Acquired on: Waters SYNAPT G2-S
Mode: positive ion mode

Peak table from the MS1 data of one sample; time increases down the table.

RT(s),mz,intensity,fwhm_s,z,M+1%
587,609.354,9.6e2,23,-,-
587,213.145,9.2e2,184,-,-
587,185.114,9.1e2,53,-,-
587,427.300,6.9e2,28,-,-
587,284.823,6.6e2,48,-,-
587,239.088,6.4e2,84,-,-
587,229.068,5.4e2,48,-,-
587,285.129,5.1e2,184,-,-
587,353.264,4.9e2,20,-,-
587,378.735,4.5e2,56,-,-
587,457.271,3.8e2,28,-,-
587,167.080,3.3e2,40,-,-
587,127.086,3.2e2,33,-,-
587,441.318,3.1e2,28,-,-
587,308.204,3.1e2,68,-,-
587,540.795,3.0e2,104,-,-
587,274.166,3.0e2,36,-,-
587,120.080,2.7e2,56,-,-
587,329.155,2.6e2,36,-,-
587,133.075,2.5e2,33,-,-
587,533.216,2.4e2,64,-,-
590,213.109,1.2e3,255,-,-
590,252.875,1.2e3,76,-,-
590,250.177,1.1e3,28,-,-
590,187.125,1.0e3,259,-,-
590,375.212,9.8e2,195,-,-
590,336.835,7.5e2,35,-,-
590,216.128,5.5e2,137,-,-
590,134.071,5.0e2,76,-,-
590,232.810,4.8e2,20,-,-
590,352.810,4.2e2,64,-,-
590,333.150,4.2e2,119,-,-
590,171.063,4.1e2,16,-,-
590,373.217,3.7e2,59,-,-
590,307.186,3.1e2,28,-,-
590,472.810,2.9e2,59,-,-
590,456.835,2.9e2,92,-,-
590,128.954,2.2e2,36,-,-
590,141.102,2.1e2,79,-,-
595,332.329,9.0e2,109,-,-
595,352.800,7.8e2,48,-,-
595,185.888,6.3e2,53,-,-
595,231.121,6.1e2,56,-,-
595,135.002,4.4e2,231,-,-
595,338.106,3.3e2,99,-,-
595,152.081,3.1e2,28,-,-
595,414.213,2.9e2,28,-,-
595,299.145,1.9e2,56,-,-
598,261.130,1.2e3,259,-,-
598,301.161,8.2e2,156,-,-
598,104.070,5.4e2,104,-,-
598,255.119,4.8e2,140,-,-
598,361.246,4.3e2,71,-,-
598,338.341,3.7e2,64,-,-
598,427.210,3.4e2,24,-,-
598,579.352,3.0e2,20,-,-
598,188.118,2.8e2,104,-,-
598,199.094,2.7e2,71,-,-
598,258.139,2.5e2,25,-,-
598,221.115,2.2e2,44,-,-
602,176.118,1.3e3,15,-,-
602,162.102,9.5e2,220,-,-
602,194.117,8.7e2,223,-,-
602,221.074,4.1e2,77,-,-
602,393.294,3.7e2,36,-,-
602,291.155,3.7e2,61,-,-
602,204.123,3.6e2,84,-,-
602,303.103,3.5e2,108,-,-
602,136.048,3.4e2,84,-,-
602,271.113,3.3e2,35,-,-
602,261.146,2.9e2,43,-,-
602,237.170,2.8e2,84,-,-
602,401.141,2.3e2,59,-,-
606,361.145,1.2e3,243,-,-
606,218.107,7.0e2,228,-,-
606,277.102,2.9e2,84,-,-
606,504.746,2.3e2,43,-,-
610,354.283,8.4e2,228,-,-
610,207.110,5.2e2,96,-,-
610,229.104,4.8e2,100,-,-
610,227.125,4.2e2,75,-,-
610,151.122,4.0e2,140,-,-
610,718.827,3.3e2,51,-,-
610,624.751,2.8e2,59,-,-
610,488.782,2.8e2,71,-,-
615,495.336,1.7e3,31,-,-
615,284.293,1.0e3,31,-,-
615,174.127,1.0e3,239,-,-
615,449.197,3.3e2,131,-,-
615,608.783,3.1e2,81,-,-
615,404.827,2.7e2,48,-,-
615,174.103,2.6e2,28,-,-
615,205.135,2.4e2,39,-,-
618,245.098,1.0e3,248,-,-
618,333.093,5.3e2,84,-,-
618,287.145,4.7e2,148,-,-
618,360.360,3.4e2,69,-,-
618,280.095,3.3e2,124,-,-
618,262.179,3.3e2,51,-,-
618,382.315,2.7e2,159,-,-
623,175.099,3.1e2,28,-,-
623,326.882,3.0e2,44,-,-
623,164.106,2.8e2,24,-,-
623,152.082,2.6e2,44,-,-
623,272.151,2.6e2,31,-,-
623,593.342,2.5e2,20,-,-
623,577.238,2.2e2,24,-,-
623,465.171,2.2e2,20,-,-
626,247.165,6.0e2,128,-,-
626,393.299,4.4e2,40,-,-
626,316.761,4.0e2,76,-,-
626,488.776,3.5e2,23,-,-
626,556.767,3.0e2,88,-,-
626,192.138,2.8e2,112,-,-
626,307.187,2.3e2,51,-,-
626,232.169,2.2e2,111,-,-
630,233.077,8.1e2,139,-,-
630,258.278,5.6e2,103,-,-
630,138.091,4.0e2,84,-,-
630,153.102,4.0e2,235,-,-
630,153.067,2.6e2,59,-,-
634,125.107,1.3e3,230,-,-
634,315.176,9.0e2,239,-,-
634,215.088,7.6e2,88,-,-
634,352.895,6.5e2,64,-,-
634,284.330,3.4e2,100,-,-
634,404.821,3.3e2,75,-,-
634,634.872,3.2e2,152,-,-
634,241.103,3.1e2,28,-,-
634,256.263,2.9e2,24,-,-
634,221.162,2.8e2,61,-,-
634,262.112,2.8e2,111,-,-
634,163.123,2.7e2,52,-,-
634,130.158,2.4e2,39,-,-
634,445.166,2.2e2,52,-,-
634,831.682,2.0e2,36,-,-
634,336.127,2.0e2,28,-,-
634,705.128,1.8e2,28,-,-
638,174.081,6.1e2,75,-,-
638,304.298,6.1e2,128,-,-
638,187.094,5.8e2,215,-,-
638,436.856,5.1e2,92,-,-
638,157.083,4.0e2,59,-,-
638,370.867,3.4e2,35,-,-
638,165.138,3.3e2,151,-,-
638,190.133,2.9e2,235,-,-
638,489.190,2.3e2,31,-,-
638,828.714,2.3e2,52,-,-
638,733.533,2.1e2,59,-,-
638,640.818,2.0e2,28,-,-
642,553.379,1.0e3,13,-,-
642,224.027,4.5e2,36,-,-
642,181.106,3.5e2,48,-,-
642,206.129,3.1e2,67,-,-
642,191.128,3.1e2,44,-,-
642,134.095,2.6e2,68,-,-
642,163.087,2.5e2,36,-,-
642,353.208,2.3e2,20,-,-
642,221.112,1.7e2,36,-,-
646,331.206,6.5e2,48,-,-
646,405.176,2.6e2,31,-,-
646,504.839,2.5e2,48,-,-
646,219.109,2.1e2,28,-,-
651,150.102,6.9e2,103,-,-
651,405.170,6.7e2,103,-,-
651,294.937,4.2e2,64,-,-
651,734.809,3.7e2,67,-,-
651,118.065,3.6e2,76,-,-
651,400.215,3.2e2,195,-,-
651,179.117,3.2e2,167,-,-
651,352.103,2.8e2,64,-,-
651,127.086,2.2e2,41,-,-
651,249.047,2.0e2,56,-,-
651,178.096,2.0e2,28,-,-
654,123.091,1.6e3,235,-,-
654,164.118,5.4e2,139,-,-
654,393.296,4.8e2,43,-,-
654,329.192,3.8e2,148,-,-
654,168.112,3.7e2,123,-,-
654,107.060,3.7e2,235,-,-
654,702.859,3.3e2,36,-,-
654,488.779,2.3e2,28,-,-
654,166.121,2.3e2,84,-,-
654,289.149,2.3e2,15,-,-
654,186.126,2.0e2,31,-,-
657,582.397,9.9e2,23,-,-
657,152.117,5.5e2,92,-,-
657,178.133,4.3e2,159,-,-
657,135.091,3.8e2,180,-,-
657,174.102,3.4e2,80,-,-
657,410.844,3.3e2,179,-,-
657,180.100,2.7e2,39,-,-
662,216.922,6.6e2,60,-,-
662,274.169,5.1e2,128,-,-
662,193.131,5.0e2,44,-,-
662,147.091,4.7e2,128,-,-
662,259.114,4.6e2,184,-,-
662,172.111,3.6e2,52,-,-
662,444.240,3.1e2,48,-,-
662,181.094,3.0e2,120,-,-
